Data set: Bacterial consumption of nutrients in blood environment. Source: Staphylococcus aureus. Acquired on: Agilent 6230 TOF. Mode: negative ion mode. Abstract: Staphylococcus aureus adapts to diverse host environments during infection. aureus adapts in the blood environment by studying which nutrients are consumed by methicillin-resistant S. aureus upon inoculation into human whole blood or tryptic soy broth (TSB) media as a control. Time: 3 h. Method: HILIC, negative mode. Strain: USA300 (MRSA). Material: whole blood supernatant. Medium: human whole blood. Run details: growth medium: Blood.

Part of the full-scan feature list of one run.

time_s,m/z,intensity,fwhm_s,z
1051,1038.001,8.5e3,21,-
1051,456.865,6.1e3,43,-
1052,528.835,6.5e3,24,-
1052,508.854,6.3e3,30,-
1053,290.935,9.8e3,12,-
1053,436.876,6.4e3,13,-
1055,175.967,6.6e3,7,-
1057,472.887,8.5e3,18,-
1058,398.902,7.7e3,199,-
1058,482.863,7.4e3,32,-
1058,452.860,7.1e3,34,-
1059,289.943,8.9e3,64,-
1059,506.859,6.4e3,21,-
1061,258.921,8.7e3,44,-
1062,190.931,8.2e3,64,-
1062,438.875,7.7e3,10,-
1062,522.832,7.6e3,51,-
1062,484.872,6.3e3,23,-
1063,216.935,1.4e4,414,-
1063,452.863,6.1e3,6,-
1064,234.916,8.2e3,54,-
1064,486.866,6.5e3,34,-
1065,175.964,8.4e3,77,-
1065,186.972,7.9e3,32,-
1065,116.927,7.0e3,47,-
1067,294.947,8.2e3,8,-
1068,294.892,8.2e3,14,-
1068,444.886,7.0e3,14,-
1068,236.948,7.0e3,23,-
1068,231.954,6.9e3,35,-
1069,212.958,1.2e4,15,-
1069,250.962,9.4e3,8,-
1071,362.929,8.9e3,8,-
1071,312.908,8.5e3,117,-
1071,959.996,6.9e3,60,-
1071,400.905,6.1e3,9,-
1072,436.878,8.1e3,18,-
1072,195.934,6.1e3,19,-
1073,446.875,6.6e3,17,-
1073,474.870,6.1e3,35,-
1074,454.858,6.3e3,26,-
1074,434.868,6.3e3,37,-
1075,352.914,6.8e3,28,-
1076,444.889,7.0e3,6,-
1077,472.885,8.8e3,26,-
1077,566.851,7.0e3,85,-
1077,236.947,6.7e3,19,-
1077,506.865,6.4e3,14,-
1078,342.993,6.6e3,47,-
1078,484.873,6.1e3,11,-
1079,290.936,9.6e3,21,-
1079,452.862,6.9e3,14,-
1079,524.834,6.7e3,39,-
1079,502.849,6.3e3,45,-
1080,374.905,7.7e3,125,-
1081,354.921,8.1e3,34,-
1081,460.869,7.6e3,101,-
1082,376.905,9.3e3,19,-
1082,452.856,6.8e3,12,-
1083,209.958,1.8e4,51,-
1084,160.974,1.0e4,199,-
1086,444.882,6.9e3,9,-
1087,308.922,8.7e3,244,-
1087,294.948,6.8e3,12,-
1087,454.852,6.1e3,11,-
1088,211.963,8.7e3,9,-
1089,438.879,9.2e3,147,-
1091,90.132,1.7e4,25,-
1091,258.919,9.7e3,44,-
1091,466.879,7.6e3,8,-
1091,206.959,6.9e3,14,-
1091,468.858,6.4e3,18,-
1092,1038.015,8.9e3,7,-
1092,1023.574,7.0e3,9,-
1093,212.958,1.2e4,14,-
1093,490.866,6.1e3,21,-
1096,111.863,1.3e4,26,-
1096,506.861,7.0e3,35,-
1096,486.865,6.2e3,7,-
1097,274.949,1.1e4,10,-
1097,466.872,8.1e3,16,-
1098,211.960,9.8e3,12,-
1099,284.944,6.8e3,15,-
1100,436.875,7.3e3,26,-
1101,362.932,8.3e3,64,-
1101,221.957,6.8e3,71,-
1102,94.011,6.5e3,50,-
1102,252.935,6.2e3,7,-
1103,283.003,6.2e3,12,-
1104,236.948,6.8e3,26,-
1105,550.857,7.4e3,77,-
1106,155.005,3.5e4,62,-
1106,472.889,9.8e3,29,-
1106,294.948,7.7e3,17,-
1106,352.919,7.2e3,6,-
1106,522.829,7.1e3,9,-
1107,209.957,1.9e4,25,-
1107,358.987,7.4e3,43,-
1108,400.899,6.4e3,24,-
1108,482.866,6.3e3,8,-
1109,362.932,9.1e3,27,-
1109,486.864,6.7e3,35,-
1109,424.886,6.1e3,11,-
1110,464.847,6.6e3,89,-
1111,276.925,6.8e3,46,-
1111,474.865,6.6e3,7,-
1113,456.867,6.3e3,42,-
1113,360.887,6.2e3,40,-
1114,312.910,7.2e3,25,-
1114,452.861,6.2e3,14,-
1116,362.886,1.4e4,13,-
1116,290.933,9.0e3,16,-
1116,289.938,7.8e3,9,-
1116,352.912,6.9e3,22,-
1116,489.885,6.4e3,41,-
1116,468.859,6.3e3,17,-
1117,290.936,1.0e4,37,-
1117,506.868,6.9e3,5,-
1118,1038.002,9.3e3,43,-
1119,444.888,8.1e3,56,-
1120,212.959,1.2e4,33,-
1120,211.961,8.6e3,12,-
1120,374.903,6.5e3,12,-
1121,206.957,6.9e3,20,-
1122,212.954,1.0e4,13,-
1122,211.957,8.2e3,12,-
1124,500.852,7.0e3,97,-
1125,290.938,1.1e4,6,-
1125,522.831,7.9e3,8,-
1125,454.859,7.7e3,30,-
1125,490.868,6.5e3,49,-
1126,472.884,8.3e3,16,-
1126,474.874,6.3e3,19,-
1127,656.880,9.4e3,145,-
1127,446.878,6.5e3,47,-
1128,196.951,1.1e4,20,-
1128,522.839,8.2e3,7,-
1128,313.929,8.0e3,94,-
1128,452.858,7.6e3,70,-
1128,326.905,6.8e3,94,-
1129,322.921,8.2e3,78,-
1130,152.981,1.0e4,214,-
1131,356.915,9.3e3,98,-
1131,466.873,7.8e3,86,-
1132,306.925,1.0e4,65,-
1132,190.931,8.2e3,80,-
1134,1021.639,1.2e4,12,-
1134,290.936,1.1e4,10,-
1134,294.893,8.4e3,69,-
1134,484.871,7.2e3,29,-
1135,196.949,9.9e3,18,-
1135,294.947,7.8e3,26,-
1135,195.934,6.6e3,12,-
1135,500.854,6.2e3,9,-
1137,374.903,6.7e3,15,-
1138,128.972,1.5e4,71,-
1138,360.887,7.2e3,40,-
1138,434.869,6.2e3,183,-
1139,211.956,8.6e3,13,-
1140,566.854,7.3e3,49,-
1140,436.877,7.3e3,37,-
1142,240.931,1.1e4,46,-
1142,362.930,8.1e3,10,-
1142,482.856,6.3e3,20,-
1143,352.914,7.2e3,16,-
1144,209.955,1.7e4,45,-
1144,274.946,1.2e4,18,-
1144,502.853,6.1e3,19,-
1145,258.920,8.9e3,22,-
1145,312.905,7.9e3,22,-
1145,283.003,6.4e3,46,-
1145,407.900,6.3e3,96,-
1147,212.957,1.1e4,12,-
1148,290.938,1.0e4,7,-
1148,262.926,8.9e3,8,-
1148,374.905,7.4e3,76,-
1148,524.830,6.7e3,70,-
1149,444.887,7.2e3,14,-
1150,252.937,6.7e3,25,-
1151,440.884,8.9e3,13,-
1151,294.918,7.7e3,5,-
1151,500.852,6.6e3,45,-
1152,506.862,7.6e3,29,-
1154,326.907,6.6e3,5,-
1155,490.871,6.5e3,12,-
1155,460.871,6.3e3,9,-
1156,212.959,1.2e4,7,-
1156,322.922,7.7e3,49,-
1156,486.868,7.1e3,27,-
1157,289.942,8.8e3,82,-
1157,231.955,6.7e3,146,-
1157,424.888,6.4e3,37,-
1158,236.950,7.0e3,38,-
1158,566.857,6.9e3,10,-
1159,462.852,6.5e3,62,-
1160,351.929,7.0e3,164,-
1160,466.867,6.7e3,6,-
1161,240.932,1.0e4,39,-
1161,444.890,7.8e3,37,-
1161,294.947,7.7e3,11,-
